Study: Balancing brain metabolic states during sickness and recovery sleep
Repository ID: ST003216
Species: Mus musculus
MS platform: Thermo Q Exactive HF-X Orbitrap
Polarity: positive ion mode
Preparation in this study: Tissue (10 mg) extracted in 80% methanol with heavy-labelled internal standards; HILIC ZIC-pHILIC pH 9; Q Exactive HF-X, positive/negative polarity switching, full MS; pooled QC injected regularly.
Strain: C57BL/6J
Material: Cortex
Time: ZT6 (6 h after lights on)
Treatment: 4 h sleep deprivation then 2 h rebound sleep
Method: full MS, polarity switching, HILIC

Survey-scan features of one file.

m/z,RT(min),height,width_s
621.4431,10.79,6.2e5,3
76.2730,10.79,4.0e5,6
249.0716,10.79,3.2e5,9
76.2737,10.79,3.1e5,6
176.9876,10.81,1.9e6,9
187.0002,10.81,1.9e6,7
140.9947,10.81,4.8e5,7
204.0266,10.81,4.6e5,7
709.7903,10.81,4.0e5,12
176.9626,10.83,1.4e6,17
362.9639,10.83,9.5e5,4
123.0403,10.83,7.7e5,9
218.1104,10.83,5.0e5,4
78.9936,10.83,3.4e5,7
89.0597,10.83,3.3e5,23
183.1016,10.83,3.0e5,65
176.9640,10.84,3.1e6,9
239.9670,10.84,2.4e6,19
392.9148,10.84,1.7e6,12
726.8311,10.84,1.5e6,12
282.9911,10.84,1.3e6,12
314.1463,10.84,7.2e5,13
621.6928,10.84,6.5e5,11
132.2244,10.84,5.5e5,14
376.9011,10.84,5.2e5,13
585.8160,10.84,4.9e5,6
195.1227,10.84,4.5e5,17
125.0961,10.84,4.0e5,37
238.9694,10.84,3.9e5,19
314.9437,10.84,3.7e5,20
159.9640,10.84,3.5e5,17
88.2322,10.86,5.7e6,12
550.8682,10.86,4.4e6,12
415.9307,10.86,3.5e6,9
194.9817,10.86,2.1e6,14
140.0107,10.86,1.7e6,10
194.9946,10.86,1.3e6,18
545.9252,10.86,1.3e6,11
132.2229,10.86,7.7e5,11
97.0049,10.86,7.0e5,12
721.8889,10.86,6.2e5,13
902.7950,10.86,6.1e5,12
897.8521,10.86,4.6e5,8
78.3165,10.86,4.4e5,10
409.8519,10.86,3.8e5,8
158.9562,10.86,3.7e5,9
195.0011,10.88,4.6e6,16
88.2331,10.88,4.0e6,13
374.9041,10.88,3.6e6,11
257.9774,10.88,3.2e6,19
552.8563,10.88,2.2e6,13
95.9966,10.88,2.0e6,18
315.9415,10.88,8.1e5,14
572.8149,10.88,5.3e5,17
95.9953,10.88,3.8e5,22
291.0820,10.88,3.7e5,9
80.9731,10.88,2.7e5,7
352.9476,10.90,3.8e6,13
194.0030,10.90,3.2e6,19
376.8929,10.90,2.2e6,25
177.6575,10.90,8.9e5,10
352.9563,10.90,8.8e5,13
238.0378,10.90,8.4e5,8
194.0064,10.90,8.2e5,14
241.9643,10.90,5.8e5,12
193.9871,10.90,5.6e5,20
710.0764,10.90,4.8e5,33
351.0149,10.90,4.1e5,7
176.9772,10.92,2.8e6,14
193.9768,10.92,2.8e6,12
352.8834,10.92,2.2e6,11
352.9907,10.92,2.1e6,16
176.9789,10.92,2.0e6,13
176.9609,10.92,1.3e6,9
176.2888,10.92,9.1e5,10
728.8205,10.92,7.9e5,7
259.9752,10.92,4.7e5,12
354.8706,10.92,3.8e5,17
140.9496,10.92,3.7e5,11
193.2143,10.92,3.7e5,7
194.7859,10.92,3.5e5,17
727.8327,10.92,3.0e5,13
194.0083,10.94,5.6e5,18
410.9458,10.94,3.4e5,12
176.9653,10.96,2.8e6,17
194.0205,10.96,2.1e6,18
308.0808,10.96,8.4e5,7
281.9942,10.96,8.0e5,20
613.1587,10.96,7.1e5,9
375.9051,10.96,4.6e5,17
160.9648,10.96,3.2e5,10
176.9531,10.97,6.0e6,8
194.0019,10.97,2.5e6,18
277.1027,10.97,3.7e5,8
144.0655,10.97,2.6e5,33
176.9831,10.99,1.2e6,10
393.9195,10.99,8.7e5,19
164.0668,10.99,5.0e5,18
166.0974,10.99,4.8e5,113
119.0896,10.99,4.0e5,392
235.1367,10.99,2.6e5,19
215.0943,10.99,2.4e5,27
447.1166,11.01,4.0e5,10
176.9519,11.03,5.0e6,11
195.0878,11.03,4.5e5,296
126.1025,11.05,1.3e6,16
177.6576,11.05,5.9e5,7
176.2888,11.05,5.5e5,7
373.5526,11.05,3.0e5,6
89.0709,11.05,2.8e5,9
260.1966,11.07,2.4e6,11
746.0972,11.07,2.8e5,6
263.0871,11.09,8.2e5,9
177.0148,11.09,4.0e5,14
710.3634,11.09,3.9e5,7
193.1336,11.09,3.9e5,28
245.0767,11.09,3.7e5,8
194.0125,11.09,2.9e5,12
258.9783,11.09,2.5e5,16
249.0717,11.10,4.4e5,8
621.3178,11.10,4.1e5,18
129.1103,11.10,2.5e5,88
104.0705,11.12,5.7e6,6
176.9673,11.12,3.7e6,20
74.0964,11.12,6.1e5,55
109.0760,11.12,3.8e5,21
198.0973,11.14,2.4e5,10
212.0890,11.16,6.5e5,18
207.1241,11.16,3.3e5,58
612.8372,11.16,3.2e5,11
256.1654,11.16,2.9e5,7
193.9936,11.18,1.5e6,7
259.9663,11.18,4.9e5,70
176.2887,11.18,4.2e5,13
212.1209,11.18,4.1e5,12
313.1756,11.18,2.7e5,11
709.9331,11.20,5.6e5,10
205.1546,11.22,9.3e5,11
188.1155,11.22,9.1e5,9
660.1324,11.22,6.0e5,8
90.0913,11.22,4.3e5,22
177.0012,11.22,2.6e5,4
178.9753,11.23,4.9e6,37
714.6419,11.23,6.7e5,6
212.1012,11.23,5.0e5,8
621.1919,11.25,6.9e5,8
621.4433,11.25,5.3e5,23
259.0212,11.25,3.7e5,8
659.6692,11.25,3.0e5,8
659.5910,11.25,2.9e5,8
149.0232,11.27,5.8e6,6
104.0980,11.27,1.4e6,4
104.1036,11.27,5.6e5,8
105.1036,11.27,4.6e5,7
352.9549,11.27,2.8e5,6
104.1087,11.29,1.3e6,7
176.9897,11.31,2.6e6,10
104.1152,11.31,1.7e6,11
104.1047,11.31,1.4e6,3
212.0888,11.31,5.1e5,17
105.1130,11.31,4.4e5,9
104.1126,11.31,3.8e5,10
104.0989,11.33,1.7e6,4
444.0312,11.33,1.5e6,10
714.5571,11.33,3.7e5,12
659.9011,11.33,3.4e5,9
619.9950,11.33,3.3e5,9
176.9764,11.35,2.4e6,6
176.9778,11.35,1.3e6,9
105.1040,11.35,7.4e5,9
194.0045,11.35,5.2e5,9
330.1696,11.35,2.4e5,25
195.9770,11.38,7.2e5,31
659.9771,11.38,3.7e5,15
621.6936,11.38,3.5e5,10
354.9141,11.40,3.3e5,27
176.9905,11.42,2.2e6,6
139.0025,11.42,9.8e5,9
147.0288,11.42,5.9e5,9
111.0076,11.42,4.2e5,9
129.0182,11.44,1.3e6,9
193.0343,11.44,6.1e5,8
176.9854,11.44,5.2e5,16
175.0239,11.44,2.9e5,7
157.0132,11.46,2.7e5,9
606.0835,11.46,2.4e5,7
95.9966,11.48,5.9e5,46
212.1010,11.48,5.4e5,58
265.1114,11.48,4.0e5,16
414.8620,11.48,3.4e5,55
127.0389,11.48,2.5e5,13
132.1019,11.50,2.3e6,55
193.9770,11.51,6.7e5,17
352.8837,11.51,3.8e5,9
213.0947,11.53,4.9e5,58
406.1451,11.53,3.7e5,9
194.0067,11.53,2.9e5,32
516.9668,11.55,1.3e6,9
341.0029,11.57,3.2e6,8
130.0498,11.57,3.1e6,4
135.1015,11.57,2.6e6,74
176.9909,11.57,1.8e6,9
692.9305,11.57,4.9e5,9
614.7716,11.57,4.4e5,10
207.0051,11.57,2.5e5,11
212.0894,11.59,6.1e5,21
224.0764,11.59,4.3e5,8
212.1025,11.59,3.1e5,18
333.9401,11.61,9.0e5,8
316.9137,11.61,5.2e5,9
492.8772,11.61,3.0e5,9
130.0499,11.63,3.1e6,15
122.0811,11.63,2.8e6,13
176.9894,11.63,1.6e6,4
176.9639,11.63,7.2e5,12
306.0749,11.63,3.0e5,9
124.0870,11.64,2.3e6,55
212.0702,11.64,4.9e5,4
352.9477,11.66,6.0e5,94
90.0913,11.66,2.8e5,38
659.9011,11.66,2.4e5,10
98.9841,11.68,2.6e6,11
175.1442,11.68,9.9e5,11
464.0810,11.72,5.0e6,9
176.9896,11.72,1.7e6,12
353.0025,11.72,2.9e5,8
176.9515,11.74,1.6e6,6
424.1015,11.74,4.9e5,6
178.1336,11.76,2.9e5,22
193.9931,11.78,7.5e5,21
134.1175,11.78,3.0e5,12
176.9786,11.79,5.3e5,15
258.9167,11.81,4.8e5,19
456.8497,11.81,3.4e5,19
105.0739,11.81,3.2e5,64
176.9669,11.83,1.6e6,24
321.9124,11.83,1.1e6,21
176.9772,11.83,8.2e5,31
334.9241,11.83,4.8e5,50
212.0894,11.83,4.7e5,32
397.9203,11.85,4.4e5,58
714.6419,11.85,3.3e5,18
199.9872,11.87,3.0e6,25
434.8805,11.87,3.6e5,19
632.8137,11.87,3.2e5,15
510.8883,11.87,2.7e5,29
203.1502,11.89,1.9e6,11
176.9526,11.89,1.5e6,7
275.9431,11.89,5.7e5,22
212.0705,11.89,4.5e5,7
90.0550,11.89,2.5e5,102
98.9842,11.91,2.3e6,11
130.0499,11.92,2.9e6,226
406.1453,11.92,5.6e5,7
523.9973,11.92,4.9e5,9
176.9797,11.92,4.4e5,6
122.0811,11.94,2.7e6,13
176.9899,11.94,1.4e6,9
352.9885,11.94,3.9e5,11
212.1194,11.96,4.1e5,9
135.1015,11.98,2.7e6,8
341.0030,12.00,1.3e6,8
516.9667,12.00,5.2e5,9
358.0295,12.00,3.4e5,7
692.9307,12.00,3.3e5,8
176.9518,12.05,1.4e6,9
238.0239,12.05,5.7e5,16
413.9875,12.05,2.5e5,15
128.1070,12.07,2.6e6,9
171.1128,12.07,2.4e6,13
135.1016,12.11,3.0e6,9
98.9842,12.11,2.0e6,11
76.0757,12.11,2.6e5,11
176.9904,12.15,1.4e6,11
194.0197,12.15,5.1e5,11
164.1281,12.15,3.8e5,16
176.9668,12.17,1.4e6,12
193.9936,12.17,5.6e5,30
212.0902,12.17,4.4e5,17
176.9668,12.19,1.6e6,28
176.9515,12.19,1.2e6,6
352.9247,12.19,6.4e5,70
130.0863,12.20,8.6e5,13
98.9841,12.24,1.9e6,6
176.9527,12.24,1.4e6,9
184.0733,12.24,7.3e5,56
352.8828,12.24,4.0e5,11
84.0808,12.24,3.7e5,12
194.0030,12.28,4.9e5,102
194.0206,12.28,4.8e5,7
114.0662,12.30,2.0e6,31
194.0845,12.32,4.3e6,16
135.1015,12.32,2.8e6,11
193.9927,12.32,5.5e5,39
176.9594,12.32,3.0e5,7
171.1128,12.34,2.6e6,9
176.9900,12.35,1.3e6,24
352.9878,12.35,3.9e5,58
122.0811,12.37,2.9e6,20
86.0600,12.37,2.7e6,21
103.0866,12.37,1.2e6,11
100.1120,12.37,4.5e5,20
176.9671,12.39,1.6e6,29
171.1128,12.41,3.0e6,33
536.8161,12.41,2.9e5,17
194.0845,12.43,4.5e6,27
132.1019,12.43,2.8e6,52
401.8788,12.43,4.4e5,18
124.0968,12.45,2.1e6,6
132.1019,12.48,2.5e6,6
158.9607,12.52,4.7e6,199
104.0706,12.54,5.8e6,36
212.0893,12.54,4.8e5,67
198.9531,12.56,2.7e6,72
124.0968,12.56,2.0e6,9
176.9517,12.56,1.2e6,36
191.1390,12.56,7.1e5,11
212.0693,12.56,4.0e5,43
352.8798,12.56,3.8e5,39
135.1015,12.58,3.1e6,15
132.1019,12.58,2.6e6,29
199.9872,12.58,2.4e6,19
124.0870,12.60,2.0e6,16
122.0812,12.62,2.8e6,17
193.9754,12.62,4.5e5,36
176.9619,12.65,3.3e5,6
176.9847,12.65,2.8e5,8
193.9933,12.67,3.7e5,4
322.0766,12.69,2.7e6,10
176.9739,12.69,2.5e6,8
116.0706,12.75,5.8e5,20
133.0972,12.75,5.5e5,12
352.9508,12.75,3.9e5,13
176.9897,12.78,9.5e5,9
98.9842,12.80,1.7e6,11
95.9966,12.80,3.3e5,22
190.0498,12.82,5.4e5,283
98.9842,12.88,1.6e6,7
72.0808,12.88,5.6e5,15
246.1811,12.90,5.4e6,10
128.1070,12.90,2.4e6,19
124.0869,12.90,2.2e6,29
124.0968,12.90,2.1e6,28
144.1019,12.90,1.9e6,11
276.1956,12.90,6.3e5,385
123.5942,12.90,4.4e5,10
176.9670,12.91,1.1e6,34
212.0892,12.91,4.7e5,30
84.0808,12.91,2.8e5,12
176.9908,12.95,9.5e5,11
712.8483,12.95,2.7e5,84
255.0973,12.99,2.8e5,18
122.0811,13.01,3.2e6,26
176.9902,13.01,1.1e6,21
150.0550,13.01,5.9e5,121
212.1196,13.01,4.4e5,56
194.0845,13.03,4.4e6,26
128.1069,13.03,2.1e6,22
137.0597,13.03,2.1e6,44
137.0709,13.03,1.6e6,11
98.9841,13.05,1.7e6,12
176.9783,13.05,3.6e5,34
152.0706,13.08,1.2e6,49
176.9531,13.08,7.0e5,17
336.9146,13.10,4.2e5,9
154.0862,13.12,1.6e6,19
114.0662,13.16,2.3e6,29
212.0894,13.18,4.0e5,21
198.9531,13.20,3.2e6,29
176.9667,13.20,9.3e5,39
232.1654,13.20,4.5e5,12
154.0863,13.21,1.5e6,27
212.0702,13.21,4.1e5,21
193.9761,13.21,3.7e5,21
352.8816,13.21,3.6e5,21
212.1215,13.21,2.5e5,7
176.9525,13.23,1.0e6,9
176.9767,13.23,7.9e5,10
176.9886,13.23,5.6e5,9
171.1128,13.25,2.9e6,26
98.9842,13.29,1.6e6,11
176.9671,13.29,1.1e6,30
212.0896,13.29,4.7e5,19
193.9930,13.29,4.3e5,20
95.9966,13.29,2.7e5,19
124.0968,13.31,2.1e6,22
122.0812,13.35,3.1e6,7
132.1019,13.36,2.5e6,16
176.9900,13.36,1.0e6,12
352.9882,13.36,3.4e5,16
176.9843,13.36,2.6e5,8
124.0870,13.38,1.9e6,48
128.1070,13.38,1.8e6,10
212.1197,13.38,4.7e5,12
135.1015,13.40,3.1e6,36
176.9798,13.42,2.7e5,63
193.9936,13.44,2.6e5,11
130.0863,13.46,3.1e6,12
352.9244,13.46,4.4e5,12
212.0891,13.48,4.6e5,29
